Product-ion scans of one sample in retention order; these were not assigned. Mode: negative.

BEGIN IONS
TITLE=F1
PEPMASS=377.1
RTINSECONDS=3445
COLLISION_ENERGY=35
126.6 3
143.1 3
160.9 2
179.0 4
203.1 6
215.1 4
225.0 5
263.4 3
264.8 2
275.0 3
281.0 2
287.2 4
297.2 100
298.0 9
303.3 3
305.3 7
317.2 3
328.8 7
331.1 6
333.1 9
335.2 3
339.1 4
341.1 87
343.4 2
347.1 3
349.4 5
358.2 4
359.1 17
END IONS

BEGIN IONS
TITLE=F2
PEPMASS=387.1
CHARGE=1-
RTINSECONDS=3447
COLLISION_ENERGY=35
315.2 4
341.2 100
350.3 2
351.2 4
369.3 11
END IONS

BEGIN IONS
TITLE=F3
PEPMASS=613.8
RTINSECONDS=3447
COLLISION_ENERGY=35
208.6 12
247.9 42
270.2 32
285.1 22
315.3 28
325.1 19
331.4 30
339.6 12
375.3 76
413.1 13
427.0 30
451.2 53
523.8 14
525.3 28
530.1 16
538.5 36
545.2 37
564.5 26
566.0 37
567.1 100
568.4 91
570.1 41
575.4 44
577.5 19
593.5 48
594.8 34
595.5 61
596.5 15
END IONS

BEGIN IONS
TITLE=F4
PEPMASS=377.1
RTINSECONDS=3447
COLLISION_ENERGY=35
175.9 2
179.2 6
203.2 5
215.2 9
253.3 3
272.3 5
281.1 2
297.3 100
298.1 10
305.0 3
323.2 3
331.0 5
332.2 8
333.1 6
341.3 87
343.1 3
348.3 2
358.3 13
359.2 33
361.1 2
END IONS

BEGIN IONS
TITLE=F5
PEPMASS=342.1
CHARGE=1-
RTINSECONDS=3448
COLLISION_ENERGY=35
113.0 12
114.1 8
118.9 15
132.0 9
143.2 5
144.1 12
148.9 4
150.0 5
161.1 13
162.1 10
179.0 61
180.0 82
199.2 8
201.0 8
247.4 7
288.3 14
294.3 6
296.2 11
298.1 32
299.4 16
304.0 7
306.1 25
307.2 7
323.3 100
324.1 41
326.4 5
327.4 6
341.9 9
END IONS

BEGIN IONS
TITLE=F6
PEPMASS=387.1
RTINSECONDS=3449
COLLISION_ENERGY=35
341.2 100
345.1 3
351.2 7
368.6 3
369.4 11
END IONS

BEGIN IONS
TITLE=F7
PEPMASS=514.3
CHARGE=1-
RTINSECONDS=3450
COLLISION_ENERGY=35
268.3 21
276.2 6
319.2 8
322.2 6
333.2 12
335.3 6
347.3 7
351.4 8
353.3 48
368.4 22
406.1 6
410.1 6
412.5 6
421.7 8
432.5 14
440.2 13
442.6 10
446.2 7
453.8 19
458.2 19
468.0 18
469.0 9
476.2 15
478.1 100
492.2 9
496.2 92
497.1 38
499.1 8
END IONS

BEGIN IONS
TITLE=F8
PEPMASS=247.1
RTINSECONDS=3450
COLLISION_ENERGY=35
229.1 100
231.2 2
END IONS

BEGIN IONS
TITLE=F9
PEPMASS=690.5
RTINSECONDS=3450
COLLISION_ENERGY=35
284.2 20
316.3 9
325.3 11
476.1 7
562.3 7
581.5 86
584.2 6
618.0 21
620.0 32
632.9 11
635.8 15
636.5 36
643.9 100
644.9 19
646.2 16
649.7 33
652.4 15
666.9 15
667.6 13
672.1 75
672.9 17
END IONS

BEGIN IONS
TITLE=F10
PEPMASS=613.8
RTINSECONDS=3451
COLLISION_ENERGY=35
173.0 37
327.3 95
341.1 25
378.1 22
390.4 46
391.4 74
403.1 13
433.4 75
452.2 30
460.1 17
492.2 48
498.1 35
505.2 14
507.5 50
517.5 36
521.3 58
525.2 48
535.9 94
567.3 68
569.4 92
577.1 36
578.4 71
583.0 25
585.2 18
595.5 100
596.2 25
604.7 56
613.8 37
END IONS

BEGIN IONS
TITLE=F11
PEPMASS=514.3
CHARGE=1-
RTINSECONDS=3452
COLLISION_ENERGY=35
175.2 11
214.1 8
261.2 7
327.3 11
332.4 9
333.4 11
335.4 12
336.4 19
353.3 40
368.4 8
371.7 17
399.7 8
402.6 10
410.1 7
412.7 9
414.3 7
425.7 7
432.4 18
443.2 10
460.4 9
468.1 10
476.2 67
478.1 84
480.1 10
496.5 100
497.3 22
512.4 8
514.5 22
END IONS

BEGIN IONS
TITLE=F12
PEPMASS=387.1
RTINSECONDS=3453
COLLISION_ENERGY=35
341.2 100
345.0 3
351.2 5
364.4 2
369.4 7
END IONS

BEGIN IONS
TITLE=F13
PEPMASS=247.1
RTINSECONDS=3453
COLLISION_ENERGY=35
229.1 100
END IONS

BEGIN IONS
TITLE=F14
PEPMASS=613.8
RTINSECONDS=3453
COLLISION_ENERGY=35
306.3 22
392.3 14
461.9 37
468.2 28
480.0 15
514.8 22
518.2 10
522.4 18
529.2 15
531.6 57
533.1 15
544.8 17
557.0 23
559.5 16
566.7 73
567.5 29
568.3 57
569.1 12
569.9 51
575.2 30
577.9 12
585.9 56
587.3 71
588.8 18
593.1 13
594.2 21
595.6 100
596.3 34
END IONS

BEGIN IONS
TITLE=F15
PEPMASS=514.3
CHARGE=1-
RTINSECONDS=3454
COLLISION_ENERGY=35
178.1 13
240.9 14
299.2 24
316.0 27
335.2 31
339.3 19
353.2 38
354.4 50
366.0 13
369.1 34
370.2 17
383.4 11
401.2 13
408.8 11
425.3 17
429.3 12
441.2 16
444.3 12
469.0 77
471.8 13
473.6 39
477.2 23
479.3 23
480.1 31
488.9 15
497.0 93
497.8 16
514.6 100
END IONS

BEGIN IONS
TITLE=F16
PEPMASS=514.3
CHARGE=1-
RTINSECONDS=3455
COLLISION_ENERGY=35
243.8 12
288.9 15
350.3 9
351.5 9
353.5 85
354.5 14
359.0 10
369.1 9
370.4 50
371.6 16
387.4 17
396.7 12
426.3 16
430.8 65
432.4 29
433.5 17
442.4 12
468.2 32
469.9 21
471.0 29
476.2 36
478.3 100
495.7 46
496.4 80
497.4 24
498.5 17
506.1 27
512.7 19
END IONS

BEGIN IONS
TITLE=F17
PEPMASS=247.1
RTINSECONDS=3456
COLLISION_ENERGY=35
229.1 100
231.2 2
END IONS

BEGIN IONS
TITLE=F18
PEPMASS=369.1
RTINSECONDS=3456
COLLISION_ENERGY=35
170.9 2
308.4 3
311.1 3
323.2 100
325.2 6
333.7 3
341.3 2
349.6 2
350.3 3
351.3 20
END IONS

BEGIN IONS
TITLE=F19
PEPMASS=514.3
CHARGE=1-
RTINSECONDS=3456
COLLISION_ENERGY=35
241.3 10
336.5 11
351.0 17
352.3 11
353.5 20
354.4 27
358.8 11
365.1 14
371.3 20
373.3 22
395.2 9
402.2 12
414.6 10
419.3 16
420.9 18
427.4 17
443.4 15
461.3 18
469.1 43
470.1 19
471.3 9
477.1 15
479.4 33
485.3 11
496.6 76
497.5 47
500.8 10
514.4 100
END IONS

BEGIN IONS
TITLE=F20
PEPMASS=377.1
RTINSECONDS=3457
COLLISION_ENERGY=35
131.0 2
179.0 10
203.1 2
215.1 14
223.1 10
249.0 5
251.2 4
253.4 2
263.1 3
281.0 8
287.1 3
289.2 4
297.3 90
298.4 19
305.2 19
313.2 4
315.3 4
323.3 4
331.2 5
333.2 15
339.1 5
341.2 100
345.7 2
357.1 4
358.2 16
359.1 22
359.8 4
361.5 2
END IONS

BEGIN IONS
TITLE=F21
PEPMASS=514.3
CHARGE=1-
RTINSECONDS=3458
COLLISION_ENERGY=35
316.4 16
333.4 14
341.4 24
354.6 53
367.5 35
419.3 26
424.9 23
426.2 15
427.3 21
430.3 25
437.3 15
441.3 41
448.4 20
462.9 15
468.6 94
469.5 43
471.0 62
477.4 85
478.7 17
479.3 100
480.4 19
482.9 16
495.0 21
496.8 38
497.5 94
498.1 73
512.5 17
514.4 30
END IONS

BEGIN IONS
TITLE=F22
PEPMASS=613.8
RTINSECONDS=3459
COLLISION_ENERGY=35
310.4 16
313.4 30
372.0 7
374.0 8
407.1 27
433.1 17
470.9 10
517.1 18
522.4 7
523.4 16
528.1 8
530.2 16
551.3 7
552.1 22
566.9 41
568.0 57
568.9 7
569.9 15
577.4 46
578.1 20
584.0 22
595.5 100
596.2 57
END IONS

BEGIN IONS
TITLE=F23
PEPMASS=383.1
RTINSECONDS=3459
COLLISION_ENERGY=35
143.0 3
158.9 3
161.1 7
197.8 2
204.1 2
241.2 2
263.1 2
276.9 4
285.2 2
289.1 2
292.9 20
293.5 2
295.4 3
303.4 4
311.1 3
323.1 36
337.2 10
338.9 11
339.9 2
341.2 100
345.1 4
347.2 5
348.1 8
353.1 6
365.1 27
366.1 3
367.9 2
END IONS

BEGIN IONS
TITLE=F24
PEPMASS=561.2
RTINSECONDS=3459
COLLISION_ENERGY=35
186.2 51
201.1 57
313.1 100
315.4 38
362.0 43
380.3 58
417.4 54
425.2 42
447.1 36
459.8 51
461.5 62
465.5 69
468.8 96
471.4 59
477.0 52
478.0 39
492.3 66
505.0 68
515.1 39
517.2 73
524.6 39
528.8 74
531.0 64
531.8 56
536.8 62
541.5 47
543.4 77
555.3 45
END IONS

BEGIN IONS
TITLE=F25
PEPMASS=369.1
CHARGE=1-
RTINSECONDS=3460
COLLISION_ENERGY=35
152.8 3
275.2 2
300.9 5
307.5 4
311.0 3
323.2 100
324.2 4
325.3 8
326.1 2
327.1 3
332.1 3
333.1 4
334.4 4
335.3 6
339.1 2
351.3 43
END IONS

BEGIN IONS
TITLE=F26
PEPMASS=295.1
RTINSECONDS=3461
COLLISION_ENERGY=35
89.0 11
96.8 10
101.0 23
109.0 8
112.9 25
115.1 23
118.9 10
126.8 25
131.0 19
133.2 11
139.0 8
143.1 22
160.9 63
163.0 8
175.2 10
183.1 8
195.2 11
198.2 11
205.2 28
217.1 11
233.2 16
234.9 31
237.4 15
249.1 32
250.0 9
251.2 50
259.9 22
277.2 100
END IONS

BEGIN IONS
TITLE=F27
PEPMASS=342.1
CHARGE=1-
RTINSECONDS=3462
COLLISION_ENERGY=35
102.0 15
113.9 13
118.9 23
120.1 12
161.1 14
162.2 10
170.7 24
173.1 10
178.5 16
179.2 50
180.1 100
185.4 13
200.8 13
226.0 12
227.4 12
246.3 13
262.2 11
271.0 18
274.1 10
283.3 10
297.2 24
298.3 32
303.8 21
305.2 20
306.0 61
313.3 12
323.4 99
324.4 86
END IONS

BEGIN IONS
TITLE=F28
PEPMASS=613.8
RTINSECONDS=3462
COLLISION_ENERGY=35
326.3 8
341.4 20
381.5 10
390.7 31
420.2 25
438.1 17
438.9 14
456.7 37
487.7 8
512.9 13
516.3 11
517.5 33
518.2 16
530.0 29
538.2 11
539.4 14
540.3 17
544.8 42
549.2 8
551.8 12
555.5 30
567.9 100
570.1 17
576.8 26
578.5 23
591.5 12
595.2 49
598.2 15
END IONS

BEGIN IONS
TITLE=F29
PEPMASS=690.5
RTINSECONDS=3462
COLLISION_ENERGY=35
306.3 64
331.3 15
451.6 9
522.3 24
528.3 24
541.3 22
560.1 9
562.1 28
588.0 41
599.7 32
643.9 48
644.7 52
645.8 22
646.7 35
652.8 94
654.1 17
659.2 100
660.1 31
663.4 20
670.0 22
671.9 12
673.0 58
674.1 34
690.9 31
END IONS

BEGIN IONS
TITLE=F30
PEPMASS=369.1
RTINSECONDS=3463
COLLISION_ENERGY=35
263.1 2
297.2 5
305.2 2
308.7 5
309.6 3
315.1 2
323.2 100
325.4 5
333.2 8
350.1 4
351.3 32
END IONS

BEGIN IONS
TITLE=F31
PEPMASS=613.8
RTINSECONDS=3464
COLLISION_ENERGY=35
223.2 7
295.1 23
295.9 21
336.6 9
386.2 49
409.2 10
471.0 17
501.3 11
518.2 7
522.0 11
524.2 8
539.0 17
553.4 8
554.7 11
557.8 7
559.4 18
567.2 100
568.3 32
576.4 10
577.6 12
578.3 11
595.8 48
596.5 19
END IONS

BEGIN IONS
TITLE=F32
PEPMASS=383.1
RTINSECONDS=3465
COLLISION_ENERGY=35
113.3 3
142.9 4
185.2 3
202.7 2
215.2 2
283.2 3
287.2 6
293.1 20
295.3 5
296.3 3
299.1 3
302.3 2
322.6 4
323.3 35
337.2 21
338.5 2
339.4 10
341.2 100
347.2 11
353.1 2
354.8 2
364.4 13
365.3 22
END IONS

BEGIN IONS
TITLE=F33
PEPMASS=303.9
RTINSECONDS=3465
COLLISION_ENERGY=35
183.7 3
207.4 2
213.1 3
213.9 3
214.9 3
241.0 6
243.4 2
258.1 2
259.3 3
260.1 5
265.9 4
267.5 23
268.1 43
285.2 100
286.3 22
287.3 2
END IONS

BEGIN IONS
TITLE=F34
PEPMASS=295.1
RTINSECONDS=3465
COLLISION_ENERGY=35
101.0 15
113.0 23
115.0 8
127.1 9
130.9 13
132.9 9
142.8 8
161.0 63
168.8 7
184.4 7
203.0 8
205.1 18
207.0 8
215.1 16
217.3 13
233.2 9
235.1 51
237.1 11
239.6 9
249.1 15
250.8 33
253.1 7
261.2 12
265.1 8
267.0 7
276.0 11
277.2 100
278.0 6
END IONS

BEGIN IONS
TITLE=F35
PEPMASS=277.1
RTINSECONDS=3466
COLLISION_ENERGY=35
96.9 8
100.8 6
113.0 7
114.9 7
150.9 12
159.0 8
161.1 20
166.1 8
169.6 11
177.4 6
181.0 11
187.0 42
189.1 10
193.0 6
199.1 15
200.9 6
204.7 7
208.9 29
217.1 18
221.0 5
231.0 13
233.0 41
241.2 10
247.2 11
248.7 9
257.2 8
258.2 39
259.2 100
END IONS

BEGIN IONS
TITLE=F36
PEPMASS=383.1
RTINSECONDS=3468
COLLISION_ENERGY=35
207.2 2
293.2 9
305.1 2
322.2 2
323.1 46
337.1 12
339.3 2
341.1 100
346.9 6
364.9 20
366.2 4
END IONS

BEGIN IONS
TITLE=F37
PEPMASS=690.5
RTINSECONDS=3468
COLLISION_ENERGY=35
303.2 7
385.3 16
417.9 20
419.5 18
428.8 21
510.1 27
516.0 19
543.5 47
575.3 40
589.5 14
617.2 44
620.7 28
625.9 13
627.1 65
637.1 91
644.2 100
645.1 10
646.2 28
652.2 16
654.0 21
667.7 42
672.9 45
END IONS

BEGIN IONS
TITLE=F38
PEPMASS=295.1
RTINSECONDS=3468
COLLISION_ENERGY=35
96.9 10
101.1 12
111.0 18
112.9 56
115.0 15
127.0 20
132.9 25
138.9 15
149.0 8
160.3 11
161.0 32
162.8 15
179.0 14
181.3 15
182.9 7
201.2 9
204.7 14
217.0 39
219.2 12
235.1 9
247.0 22
249.0 58
251.0 40
259.1 9
260.1 14
275.0 10
277.2 100
279.7 10
END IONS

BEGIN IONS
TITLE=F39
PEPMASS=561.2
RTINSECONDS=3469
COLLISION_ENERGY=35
256.0 4
294.1 5
295.4 3
359.3 8
361.2 6
377.2 15
401.4 7
461.3 10
463.2 4
465.4 5
471.0 20
471.7 14
472.9 5
478.9 12
485.9 5
487.1 6
489.2 11
497.9 10
501.3 11
507.1 8
515.1 27
516.0 9
517.3 9
525.1 17
526.1 18
540.2 8
543.2 100
544.4 11
END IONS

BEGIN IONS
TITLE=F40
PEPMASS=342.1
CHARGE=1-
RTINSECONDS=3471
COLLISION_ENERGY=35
112.9 26
114.8 9
119.1 25
143.0 58
144.1 22
160.9 15
161.7 15
165.9 10
179.0 60
180.1 61
241.0 21
245.2 22
254.3 11
259.0 11
263.4 16
267.5 9
279.3 12
280.9 27
286.0 8
287.1 18
296.2 25
297.9 100
305.9 72
306.9 23
323.2 97
324.0 83
325.4 46
326.6 14
END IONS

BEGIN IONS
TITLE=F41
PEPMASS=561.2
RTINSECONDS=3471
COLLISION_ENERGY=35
179.0 32
294.2 11
381.0 17
407.2 15
457.2 11
470.3 16
473.1 12
488.1 8
489.3 65
492.4 12
505.2 30
512.8 6
514.6 61
515.3 11
515.9 23
516.5 29
517.2 6
523.2 27
525.2 100
530.5 22
539.5 55
542.5 39
543.7 20
552.4 22
561.5 13
END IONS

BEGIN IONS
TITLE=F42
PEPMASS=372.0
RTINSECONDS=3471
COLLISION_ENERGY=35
334.1 3
336.1 100
353.4 26
354.3 5
355.3 3
END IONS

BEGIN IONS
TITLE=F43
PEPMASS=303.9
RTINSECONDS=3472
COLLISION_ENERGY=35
178.0 3
183.9 5
197.0 2
209.0 3
213.9 15
241.1 4
244.8 3
267.3 22
268.1 62
285.2 100
286.2 31
END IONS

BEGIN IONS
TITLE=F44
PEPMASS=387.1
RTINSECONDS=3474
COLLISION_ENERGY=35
291.1 3
325.0 3
341.2 100
342.6 2
345.2 3
351.2 8
352.2 2
369.2 14
END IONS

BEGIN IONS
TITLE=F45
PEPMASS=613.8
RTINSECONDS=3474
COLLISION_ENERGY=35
173.0 12
209.0 25
231.0 31
341.1 19
363.3 21
410.0 17
429.3 41
450.7 25
512.2 23
517.6 27
523.1 13
527.1 16
529.3 21
530.5 15
539.7 26
540.9 15
542.1 13
557.7 25
567.1 37
568.0 100
570.1 67
585.2 20
587.0 30
591.1 36
593.4 26
594.9 70
596.2 27
614.1 24
END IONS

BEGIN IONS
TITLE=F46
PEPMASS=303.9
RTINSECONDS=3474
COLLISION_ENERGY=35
214.1 3
259.3 4
260.2 3
267.3 13
268.0 52
285.2 100
286.3 23
END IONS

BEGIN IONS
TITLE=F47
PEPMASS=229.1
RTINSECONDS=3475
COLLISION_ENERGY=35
75.0 7
92.9 26
99.0 2
113.1 6
114.7 2
128.9 11
135.0 2
151.1 7
155.1 2
157.2 3
167.2 14
169.1 52
171.1 3
175.1 3
181.1 6
183.0 18
185.1 100
187.0 7
193.0 11
195.0 3
201.2 10
202.9 2
209.1 8
211.2 93
213.1 98
229.0 7
END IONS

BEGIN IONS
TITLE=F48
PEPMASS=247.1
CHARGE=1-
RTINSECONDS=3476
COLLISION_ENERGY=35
229.1 100
231.1 2
END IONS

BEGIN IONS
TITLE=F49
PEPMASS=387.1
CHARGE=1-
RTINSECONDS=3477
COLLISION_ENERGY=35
341.1 100
351.3 6
369.1 15
END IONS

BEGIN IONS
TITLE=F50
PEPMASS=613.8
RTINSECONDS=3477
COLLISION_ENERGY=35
270.9 40
313.4 51
341.4 19
359.4 20
361.3 15
377.5 21
381.4 40
414.3 23
445.2 40
451.4 16
482.9 16
490.0 25
499.2 27
506.9 48
514.8 27
517.5 39
527.3 34
534.1 35
550.5 35
555.9 95
567.6 100
568.7 50
569.9 20
574.9 29
577.9 21
583.7 45
595.2 78
596.4 64
END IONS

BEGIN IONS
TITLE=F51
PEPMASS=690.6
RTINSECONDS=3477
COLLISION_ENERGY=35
377.1 11
425.1 27
440.6 26
445.1 91
582.2 25
594.8 49
598.0 18
599.0 37
600.3 21
607.0 14
623.2 67
627.8 24
631.3 27
654.2 21
672.3 100
673.1 46
END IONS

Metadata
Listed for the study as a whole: food metagenome, blank sample
Instrument: LTQ-FT (Thermo Fisher Scientific)
Sample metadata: organism: food metagenome; food: Lactic acid bacteria beverages
Dataset: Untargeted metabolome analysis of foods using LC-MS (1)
